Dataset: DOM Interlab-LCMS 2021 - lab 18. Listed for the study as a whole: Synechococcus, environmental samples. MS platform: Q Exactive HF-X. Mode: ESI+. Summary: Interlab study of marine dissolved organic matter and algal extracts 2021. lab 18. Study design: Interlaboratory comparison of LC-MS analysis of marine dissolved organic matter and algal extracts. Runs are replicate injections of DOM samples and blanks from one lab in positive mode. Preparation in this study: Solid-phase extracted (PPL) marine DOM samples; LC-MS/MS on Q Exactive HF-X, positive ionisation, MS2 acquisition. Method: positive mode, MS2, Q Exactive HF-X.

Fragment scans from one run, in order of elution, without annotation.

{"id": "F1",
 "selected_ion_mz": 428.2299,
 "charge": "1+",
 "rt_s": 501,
 "mz": [135.0807,205.0864,215.1073,217.0864,217.1229,219.1021,231.1018,243.1019,245.1173,257.1174,299.1286,301.1435,319.1537,347.1493,361.1645,369.1707,379.1392,379.1752],
 "i": [65,54,67,55,56,58,62,73,58,75,66,60,56,59,70,75,57,100]}

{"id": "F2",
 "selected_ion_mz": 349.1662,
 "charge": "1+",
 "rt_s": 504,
 "mz": [157.1014,187.1120,201.0913,215.1070,229.0865,229.1226,231.1021,243.1381,245.1175,257.1175,271.1332,273.1486,275.1281,287.1644,289.1436,317.1378,347.1847,349.1626],
 "i": [27,26,27,33,26,36,26,29,28,36,36,31,25,41,46,38,41,100]}

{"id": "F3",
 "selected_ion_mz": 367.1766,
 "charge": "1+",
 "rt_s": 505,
 "mz": [157.1013,161.0962,173.0963,187.1120,201.0913,203.1068,215.1070,229.1226,247.1328,257.1176,275.1273,289.1435,307.1533,317.1378,335.1472,349.1633,365.1937,367.1729],
 "i": [12,12,13,13,14,12,14,16,14,14,18,16,14,15,15,14,14,100]}

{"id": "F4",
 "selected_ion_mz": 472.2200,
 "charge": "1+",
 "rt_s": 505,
 "mz": [93.0705,109.0653,119.0859,135.0807,167.0705,172.0972,181.0863,191.1071,227.1069,241.1226,243.1015,255.1382,265.1227,285.1124,287.1277,345.1336,411.1808,423.1663],
 "i": [44,52,48,45,51,100,46,49,47,57,52,44,44,54,50,51,44,71]}

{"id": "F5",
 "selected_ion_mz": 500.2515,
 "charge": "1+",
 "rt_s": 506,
 "mz": [83.0498,119.0860,135.0808,147.0807,157.1015,163.0754,165.0913,167.0706,177.0912,187.0757,189.0914,203.1068,207.1022,245.1173,261.1120,433.1860,451.1604,451.1975],
 "i": [65,100,75,68,66,75,71,65,72,64,75,65,68,73,67,66,63,100]}

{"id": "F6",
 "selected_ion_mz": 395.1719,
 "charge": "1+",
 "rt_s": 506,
 "mz": [140.0378,173.0963,215.1069,229.1226,241.1225,243.1020,257.1173,259.1334,285.1118,287.1281,301.1437,303.1226,317.1377,317.1739,319.1529,335.1456,377.1954,395.1679],
 "i": [68,60,59,64,66,63,74,64,56,57,56,67,62,67,58,57,54,100]}

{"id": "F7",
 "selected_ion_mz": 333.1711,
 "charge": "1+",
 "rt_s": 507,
 "mz": [171.1171,172.1333,187.1119,199.1119,213.0913,213.1276,215.1069,227.1068,229.1218,241.1223,255.1377,259.1330,273.1126,273.1488,301.1070,301.1434,331.1891,333.1682],
 "i": [21,27,22,22,22,28,22,21,21,21,26,34,34,40,23,33,21,100]}

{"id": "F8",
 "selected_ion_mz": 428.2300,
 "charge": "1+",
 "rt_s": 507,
 "mz": [95.0859,109.0654,163.0756,173.0965,175.0758,177.0915,189.0913,203.1068,241.1226,243.1011,243.1380,273.1487,275.1272,301.1429,317.1371,319.1522,361.1651,379.1754],
 "i": [66,67,67,69,62,65,62,62,62,68,63,78,67,82,69,64,65,100]}

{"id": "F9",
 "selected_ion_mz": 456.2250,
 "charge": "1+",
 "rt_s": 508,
 "mz": [109.0653,121.0653,161.0965,163.0754,187.1121,213.0915,231.1022,241.1229,243.1019,245.1176,259.1334,273.1130,287.1281,331.1543,345.1703,363.1435,379.1745,407.1704],
 "i": [61,57,67,58,57,61,62,61,57,70,63,69,64,58,59,57,81,100]}

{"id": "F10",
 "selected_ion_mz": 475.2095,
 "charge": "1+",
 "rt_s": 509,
 "mz": [81.0705,83.0497,93.0705,95.0497,95.0860,107.0859,123.0807,167.0705,173.0963,175.0755,201.0911,203.1067,205.0863,227.1070,367.1543,385.1649,445.1856,459.2010],
 "i": [47,48,52,56,46,59,64,50,48,46,61,55,57,48,48,63,100,59]}

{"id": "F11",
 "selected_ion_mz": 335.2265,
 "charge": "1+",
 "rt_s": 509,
 "mz": [69.0706,81.0705,83.0861,95.0861,109.1016,133.1014,187.1119,215.1069,217.1954,229.1225,233.1176,235.2057,243.1020,259.1330,275.1279,275.1640,303.1221,303.1578],
 "i": [78,71,71,85,76,64,65,100,82,67,68,76,69,65,90,60,69,65]}

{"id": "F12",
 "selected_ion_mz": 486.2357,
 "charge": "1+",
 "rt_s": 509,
 "mz": [67.0549,81.0705,83.0497,95.0861,107.0860,109.0652,119.0859,121.1014,135.0804,149.0961,177.0912,215.1072,227.1068,277.2159,279.2324,317.1378,359.1489,437.1812],
 "i": [38,52,34,100,48,34,41,38,39,38,34,33,33,34,63,32,36,43]}

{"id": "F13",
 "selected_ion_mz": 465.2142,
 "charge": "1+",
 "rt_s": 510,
 "mz": [83.0498,86.0607,115.0870,135.0804,211.1122,257.1176,297.1125,313.1432,369.1696,371.1848,415.1747,417.1547,417.1908,433.1868,447.2002,463.1938,463.3199,465.2098],
 "i": [17,18,34,17,17,18,17,19,16,17,23,16,18,16,19,42,17,100]}

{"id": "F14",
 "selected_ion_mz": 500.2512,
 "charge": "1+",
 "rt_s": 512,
 "mz": [83.0497,107.0858,109.0651,109.1014,123.0807,141.0546,149.0963,159.0804,163.0753,165.0911,167.0703,189.0909,193.0858,229.1225,341.1376,419.1697,433.1851,451.1960],
 "i": [80,89,81,77,94,74,84,85,84,77,74,90,97,81,75,100,77,86]}

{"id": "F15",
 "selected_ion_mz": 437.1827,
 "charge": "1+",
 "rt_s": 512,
 "mz": [95.0861,119.0859,123.0807,227.1065,285.1116,299.1281,301.1434,327.1234,343.1537,345.1316,345.1692,359.1490,387.1800,389.1594,403.1752,405.1540,435.2004,437.1786],
 "i": [23,20,21,23,21,25,21,21,24,22,25,24,23,26,23,27,58,100]}

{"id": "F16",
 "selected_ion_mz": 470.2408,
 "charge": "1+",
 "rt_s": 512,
 "mz": [73.0654,83.0498,93.0705,95.0861,109.0652,119.0859,121.1015,173.0964,177.0915,227.1072,243.1025,257.1174,259.1327,297.1483,299.1270,343.1539,363.1433,421.1858],
 "i": [54,59,58,59,53,51,60,70,51,61,59,57,56,49,71,53,48,100]}

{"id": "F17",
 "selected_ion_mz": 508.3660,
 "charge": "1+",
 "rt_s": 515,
 "mz": [83.0497,95.0859,107.0860,109.0651,149.0962,173.0961,181.0862,199.0755,203.1069,243.1020,281.1171,339.1590,394.2596,399.1798,415.1761,459.1673,475.1977,508.3638],
 "i": [2,2,2,3,3,2,2,2,2,2,2,2,2,2,3,2,3,100]}

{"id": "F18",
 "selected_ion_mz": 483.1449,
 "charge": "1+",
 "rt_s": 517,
 "mz": [67.0550,69.0706,81.0706,93.0704,95.0861,105.0704,107.0859,109.1016,119.0859,121.1015,133.1013,137.0962,139.1119,147.1170,149.0963,269.1569,289.2165,483.1422],
 "i": [19,17,27,29,34,17,25,18,18,35,22,15,20,28,23,17,16,100]}

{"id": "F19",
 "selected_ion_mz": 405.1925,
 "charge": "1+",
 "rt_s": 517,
 "mz": [107.0859,217.1227,227.1064,239.1064,253.1225,255.1380,257.1175,267.1379,285.1483,313.1432,315.1590,327.1599,345.1692,373.1629,388.2517,403.1742,403.2107,405.1887],
 "i": [12,11,11,11,14,13,11,11,16,16,11,15,17,17,13,11,14,100]}

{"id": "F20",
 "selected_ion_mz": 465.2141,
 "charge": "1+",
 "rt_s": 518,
 "mz": [107.0860,109.0652,177.0913,241.1220,253.1219,327.1590,355.1543,371.1857,373.1635,387.1798,415.1748,417.1905,431.2058,433.1853,447.2008,463.1937,463.2310,465.2090],
 "i": [19,17,18,18,19,19,20,22,18,18,22,22,25,24,23,54,21,100]}

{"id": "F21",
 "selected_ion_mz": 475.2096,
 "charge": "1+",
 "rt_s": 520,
 "mz": [95.0862,107.0860,109.0652,121.1015,133.1017,135.0806,163.0755,203.1067,215.1067,253.1220,265.1222,297.1484,339.1592,357.1692,383.1861,385.1651,399.1797,445.1855],
 "i": [84,84,73,74,85,90,70,73,96,75,68,68,70,68,79,91,68,100]}

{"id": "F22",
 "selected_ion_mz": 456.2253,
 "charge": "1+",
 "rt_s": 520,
 "mz": [83.0497,107.0859,121.1015,173.0963,187.1113,199.1119,215.1067,227.1070,229.1219,231.1021,241.1223,243.1019,245.1173,269.1180,271.1332,389.1585,407.1706,421.1853],
 "i": [61,74,71,59,66,62,65,81,65,64,61,58,63,70,64,64,100,64]}

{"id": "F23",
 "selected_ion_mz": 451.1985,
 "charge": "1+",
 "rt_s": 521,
 "mz": [83.0497,109.1017,173.0963,227.1066,241.1223,259.1327,288.2902,297.1484,341.1379,357.1686,373.1639,401.1595,403.1755,417.1903,419.1698,449.1783,449.2152,451.1942],
 "i": [16,16,16,18,17,17,32,17,17,17,17,21,18,19,22,40,39,100]}

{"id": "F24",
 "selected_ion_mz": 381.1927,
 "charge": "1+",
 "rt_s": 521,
 "mz": [73.0655,107.0860,119.0858,145.0861,187.1119,229.1228,243.1016,243.1381,259.1332,271.1328,273.1489,287.1648,289.1429,303.1586,331.1538,347.1855,349.1636,363.1791],
 "i": [87,51,59,100,51,51,53,64,51,54,56,53,65,78,68,65,72,68]}

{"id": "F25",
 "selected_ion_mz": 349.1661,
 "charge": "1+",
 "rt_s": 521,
 "mz": [157.1014,171.1170,173.0963,185.0963,187.1120,203.1069,215.1069,229.1226,243.1381,257.1174,271.1329,273.1484,287.1642,289.1432,317.1383,347.1471,347.1841,349.1616],
 "i": [32,33,33,33,34,35,39,54,38,38,47,34,32,54,50,35,48,100]}

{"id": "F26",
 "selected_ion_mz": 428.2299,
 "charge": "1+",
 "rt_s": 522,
 "mz": [73.0655,83.0499,107.0860,119.0859,163.0755,189.0912,203.1065,229.0860,229.1228,241.1224,257.1169,271.1328,299.1275,301.1429,319.1529,361.1642,369.1700,379.1756],
 "i": [52,60,60,54,55,54,56,50,60,54,63,54,51,69,59,62,50,100]}

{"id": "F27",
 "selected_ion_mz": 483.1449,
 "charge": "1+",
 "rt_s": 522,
 "mz": [67.0550,81.0705,83.0862,93.0704,95.0860,105.0702,107.0861,119.0859,121.0652,121.1014,133.1013,135.0805,147.1170,161.1325,171.1170,189.1275,289.2163,483.1418],
 "i": [25,33,23,51,29,22,23,24,20,20,33,17,27,18,19,17,22,100]}

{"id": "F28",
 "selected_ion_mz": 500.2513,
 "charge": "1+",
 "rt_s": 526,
 "mz": [93.0705,95.0497,107.0860,109.0654,109.1017,119.0860,135.0807,149.0601,161.0963,163.0756,203.1071,215.1070,219.1018,229.1223,253.1227,279.1384,373.1653,451.1970],
 "i": [79,100,87,83,81,77,87,80,80,70,74,79,71,95,80,78,71,82]}

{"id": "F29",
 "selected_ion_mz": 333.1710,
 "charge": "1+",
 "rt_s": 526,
 "mz": [157.1014,171.1170,185.1327,187.1120,199.1119,213.0912,213.1276,215.1071,227.1069,229.1226,241.1227,255.1378,259.1333,273.1126,273.1486,301.1434,331.1897,333.1682],
 "i": [21,23,22,23,23,25,27,24,21,23,26,25,24,32,40,35,29,100]}

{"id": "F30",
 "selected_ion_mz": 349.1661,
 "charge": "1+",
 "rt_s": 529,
 "mz": [91.0548,171.1171,187.1120,201.0913,213.1276,215.1069,229.1225,243.1381,257.1175,257.1535,271.1335,273.1489,287.1640,289.1074,289.1433,317.1383,347.1844,349.1620],
 "i": [59,33,34,29,31,35,48,39,40,29,38,34,30,29,56,49,50,100]}

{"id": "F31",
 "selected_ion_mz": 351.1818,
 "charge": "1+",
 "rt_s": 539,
 "mz": [123.0807,133.1013,173.0964,187.1119,203.1070,215.1070,231.1022,231.1382,241.1221,245.1177,259.1336,273.1489,301.1433,304.2273,319.1534,332.2220,349.1994,351.1774],
 "i": [23,23,26,23,23,23,24,26,22,24,28,31,24,22,38,23,22,100]}

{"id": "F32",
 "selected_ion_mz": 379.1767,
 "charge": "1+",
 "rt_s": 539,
 "mz": [199.1120,213.1277,227.1071,241.1224,243.1385,245.1173,259.1333,287.1278,301.1435,303.1585,319.1518,329.1383,345.1697,347.1077,347.1479,347.1849,377.1938,379.1715],
 "i": [47,46,47,56,46,48,57,67,61,52,58,47,56,55,56,47,48,100]}

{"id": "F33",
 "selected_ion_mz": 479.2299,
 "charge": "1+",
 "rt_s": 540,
 "mz": [81.0705,83.0498,95.0862,107.0859,109.0652,119.0857,121.1017,123.0808,133.1015,161.0965,173.0965,177.0913,239.1069,314.2120,316.2261,429.1906,477.2097,479.2253],
 "i": [22,21,23,28,23,23,28,24,23,22,23,22,23,23,21,21,26,100]}

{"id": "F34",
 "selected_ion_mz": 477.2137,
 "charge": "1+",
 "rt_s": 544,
 "mz": [81.0706,93.0704,95.0860,107.0860,112.1124,119.0860,121.1015,123.0807,135.0809,137.0961,173.0965,177.0332,288.2897,339.1598,445.1861,475.1984,475.2253,477.2096],
 "i": [13,13,13,15,14,15,15,20,15,13,19,16,24,16,16,20,21,100]}

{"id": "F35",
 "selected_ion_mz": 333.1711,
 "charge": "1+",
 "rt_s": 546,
 "mz": [157.1014,171.1170,185.1328,187.1120,199.1119,213.1276,215.1070,229.1226,241.1225,255.1382,259.1335,273.1125,273.1488,301.1439,315.1592,331.1528,331.1892,333.1678],
 "i": [18,19,18,18,20,24,18,19,22,18,19,21,37,32,18,19,26,100]}

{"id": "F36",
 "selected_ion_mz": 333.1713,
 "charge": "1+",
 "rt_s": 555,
 "mz": [95.0861,121.1016,157.1014,185.1328,199.1120,201.1642,213.1278,215.1071,229.1227,241.1225,251.2008,255.1381,257.1538,273.1487,301.1435,303.1591,331.1898,333.1680],
 "i": [29,22,22,22,25,23,31,22,23,25,32,22,23,42,41,23,30,100]}

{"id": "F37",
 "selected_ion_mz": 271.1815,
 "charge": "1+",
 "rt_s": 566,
 "mz": [90.0919,105.0704,107.0860,119.0858,131.0857,133.1013,143.0857,145.1013,157.1013,159.1169,161.0961,171.1169,185.1326,199.1120,213.0913,213.1276,215.1069,243.1592],
 "i": [54,46,43,84,93,67,43,77,53,56,100,59,48,48,51,77,46,55]}

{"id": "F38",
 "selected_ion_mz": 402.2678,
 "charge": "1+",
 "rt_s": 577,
 "mz": [81.0705,95.0861,99.0446,107.0860,109.0652,109.1016,119.0859,121.1015,123.0807,125.0601,133.1014,134.0272,185.0810,284.2585,341.1754,369.1696,371.1852,402.2672],
 "i": [14,16,14,15,17,15,12,12,12,12,13,13,30,12,13,13,13,100]}

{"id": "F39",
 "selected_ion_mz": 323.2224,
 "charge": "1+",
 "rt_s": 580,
 "mz": [57.0706,81.0705,86.0970,93.0704,95.0861,109.0652,119.0858,121.1015,123.0807,133.1013,153.0547,165.0912,167.0704,237.1485,269.1385,273.1253,291.1957,323.2202],
 "i": [100,48,46,37,45,37,41,36,38,40,38,59,64,48,60,78,70,72]}

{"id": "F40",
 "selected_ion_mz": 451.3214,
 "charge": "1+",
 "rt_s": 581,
 "mz": [81.0705,95.0860,107.0859,109.1016,119.0858,133.1013,268.2635,269.2669,431.3018,432.3000,449.3456,451.3204],
 "i": [3,3,3,3,2,2,100,16,2,2,4,11]}

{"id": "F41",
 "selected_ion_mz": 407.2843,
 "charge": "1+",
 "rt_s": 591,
 "mz": [67.0550,69.0706,81.0705,83.0861,93.0704,95.0861,107.0860,109.1016,119.0858,121.1015,135.0805,135.1169,219.2107,261.2218,297.1495,329.1741,375.1796,407.2819],
 "i": [48,61,83,56,59,100,72,73,46,70,50,55,53,51,42,44,44,60]}

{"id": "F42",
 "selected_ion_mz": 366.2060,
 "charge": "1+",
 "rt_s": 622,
 "mz": [69.0706,81.0705,83.0861,93.0705,95.0861,107.0860,109.1017,119.0859,121.1015,133.1013,135.0809,135.1171,171.1170,231.1382,249.1490,303.1366,317.1523,317.2108],
 "i": [63,73,50,48,99,65,100,54,56,57,45,63,49,65,97,58,46,45]}

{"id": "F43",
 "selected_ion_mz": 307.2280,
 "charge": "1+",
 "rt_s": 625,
 "mz": [67.0550,69.0706,81.0705,93.0705,95.0861,107.0859,109.1016,119.0859,121.1014,123.0807,133.1013,137.0962,151.1118,273.1850,275.2000,277.2165,289.1797,307.2253],
 "i": [25,21,35,20,33,29,29,27,23,20,27,20,26,18,52,30,21,100]}

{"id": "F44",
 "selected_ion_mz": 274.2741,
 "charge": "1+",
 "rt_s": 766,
 "mz": [187.2253,188.2285,272.3224,274.2740],
 "i": [2,2,100,11]}

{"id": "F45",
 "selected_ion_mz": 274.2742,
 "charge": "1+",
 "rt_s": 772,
 "mz": [187.2251,188.2285,272.3224,274.2740],
 "i": [2,3,100,11]}

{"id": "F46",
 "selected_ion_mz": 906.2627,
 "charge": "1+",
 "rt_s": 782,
 "mz": [73.0475,91.0580,149.0451,167.0555,221.0845,225.0431,239.0952,281.0511,285.0098,295.1034,299.0618,341.0177,355.0700,356.0703,359.0286,360.0287,429.0890,430.0900],
 "i": [71,23,36,20,41,42,47,24,36,11,58,24,100,24,73,14,76,25]}

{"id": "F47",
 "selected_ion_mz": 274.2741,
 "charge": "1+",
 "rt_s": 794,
 "mz": [187.2253,188.2288,272.3224,274.2741],
 "i": [2,3,100,11]}

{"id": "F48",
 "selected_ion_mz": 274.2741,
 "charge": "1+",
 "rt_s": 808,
 "mz": [187.2253,188.2285,272.3224,274.2740],
 "i": [3,2,100,10]}

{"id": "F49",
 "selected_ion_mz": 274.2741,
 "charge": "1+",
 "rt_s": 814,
 "mz": [187.2252,188.2285,272.3224,274.2741],
 "i": [3,2,100,11]}

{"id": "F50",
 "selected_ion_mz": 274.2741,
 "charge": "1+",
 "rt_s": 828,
 "mz": [187.2253,188.2286,272.3224,274.2741],
 "i": [2,2,100,10]}

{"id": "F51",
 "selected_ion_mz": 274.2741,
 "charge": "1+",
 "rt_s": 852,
 "mz": [188.2288,272.3224,274.2740],
 "i": [2,100,11]}

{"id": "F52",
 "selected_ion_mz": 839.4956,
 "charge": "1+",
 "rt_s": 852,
 "mz": [69.0706,81.0705,83.0862,95.0860,97.1016,109.1016,123.1171,198.9649,270.9860,288.9967,301.2114,329.0279,330.0310,481.3132,583.2531,584.2562,585.2552,839.4938],
 "i": [4,4,3,6,3,5,3,4,24,6,14,33,3,3,100,23,4,40]}

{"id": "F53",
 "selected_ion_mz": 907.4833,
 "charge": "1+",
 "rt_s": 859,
 "mz": [73.0475,91.0579,149.0450,221.0845,225.0430,239.0950,281.0509,285.0096,299.0617,341.0178,355.0700,356.0706,359.0284,360.0286,429.0890,430.0895,583.2529,839.4937],
 "i": [90,31,45,50,46,50,24,34,66,23,100,29,77,24,77,31,32,26]}

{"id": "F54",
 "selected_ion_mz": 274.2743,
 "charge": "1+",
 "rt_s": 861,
 "mz": [187.2253,188.2287,272.3224,274.2741],
 "i": [2,2,100,11]}

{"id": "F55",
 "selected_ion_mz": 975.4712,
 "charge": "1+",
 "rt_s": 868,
 "mz": [148.9258,226.9518,270.2792,270.9860,301.2115,329.0278,345.0230,583.2529,584.2563,839.4934,840.4971,841.4974,907.4797],
 "i": [4,2,2,6,4,8,6,47,11,100,37,9,2]}

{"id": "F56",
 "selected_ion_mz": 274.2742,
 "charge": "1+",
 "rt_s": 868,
 "mz": [187.2253,188.2289,272.3224,274.2740],
 "i": [3,2,100,13]}

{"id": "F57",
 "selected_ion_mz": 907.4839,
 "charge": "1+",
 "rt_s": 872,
 "mz": [73.0475,91.0580,149.0450,221.0847,225.0430,239.0951,285.0098,299.0618,329.0278,355.0701,356.0709,359.0285,429.0891,430.0894,583.2530,584.2560,839.4935,840.4973],
 "i": [63,21,36,37,33,38,27,44,22,74,22,55,56,22,100,21,94,37]}

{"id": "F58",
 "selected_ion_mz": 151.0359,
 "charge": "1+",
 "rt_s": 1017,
 "mz": [65.0393,89.0603,100.0248,105.0037,107.0859,110.0091,121.0287,122.0196,122.0321,123.0807,128.0195,129.0200,149.0235,149.0597],
 "i": [2,2,6,3,2,4,13,2,2,2,21,2,100,3]}
